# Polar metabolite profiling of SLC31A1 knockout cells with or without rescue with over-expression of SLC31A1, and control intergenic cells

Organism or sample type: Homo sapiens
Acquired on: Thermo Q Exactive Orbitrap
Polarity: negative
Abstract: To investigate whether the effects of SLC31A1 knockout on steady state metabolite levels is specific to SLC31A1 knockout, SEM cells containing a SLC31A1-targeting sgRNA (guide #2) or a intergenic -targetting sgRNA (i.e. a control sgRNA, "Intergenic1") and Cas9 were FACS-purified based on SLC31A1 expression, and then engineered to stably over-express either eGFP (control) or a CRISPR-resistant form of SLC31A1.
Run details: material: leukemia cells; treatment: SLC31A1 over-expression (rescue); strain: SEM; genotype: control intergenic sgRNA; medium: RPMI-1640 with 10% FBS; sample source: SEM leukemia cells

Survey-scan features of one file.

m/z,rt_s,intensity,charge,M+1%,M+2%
399.053,190,5.5e5,-,-,-
222.994,190,5.5e5,-,-,-
193.017,190,5.3e5,-,-,-
383.058,190,4.9e5,-,-,-
195.041,190,4.8e5,-,-,-
151.051,190,4.1e5,-,-,-
262.975,190,4.0e5,-,-,-
376.037,190,3.8e5,-,-,-
413.068,190,3.4e5,-,-,-
169.984,190,3.3e5,-,-,-
95.025,191,5.9e5,-,-,-
170.991,191,4.3e5,-,-,-
150.998,191,4.0e5,-,-,-
116.929,191,3.6e5,-,-,-
105.021,191,3.1e5,-,-,-
132.929,193,3.9e5,-,-,-
130.931,195,9.4e5,-,-,-
216.992,195,5.3e5,-,-,-
194.007,195,4.6e5,-,-,-
116.014,195,3.2e5,-,-,-
192.999,196,6.7e5,-,-,-
227.202,196,3.5e5,-,-,-
128.035,198,9.4e5,-,-,-
198.041,198,3.5e5,-,-,-
109.041,199,2.3e6,-,-,-
83.025,199,9.3e5,-,-,-
124.052,199,8.2e5,-,-,-
399.052,199,7.8e5,-,-,-
98.025,199,7.4e5,-,-,-
139.051,199,7.1e5,-,-,-
111.056,199,5.5e5,-,-,-
84.009,199,4.1e5,-,-,-
388.036,199,3.6e5,-,-,-
126.020,199,3.1e5,-,-,-
461.908,201,3.0e6,-,-,-
96.977,201,9.9e5,-,-,-
458.943,201,7.0e5,-,-,-
154.015,201,5.4e5,-,-,-
458.937,201,4.5e5,-,-,-
117.056,201,3.4e5,-,-,-
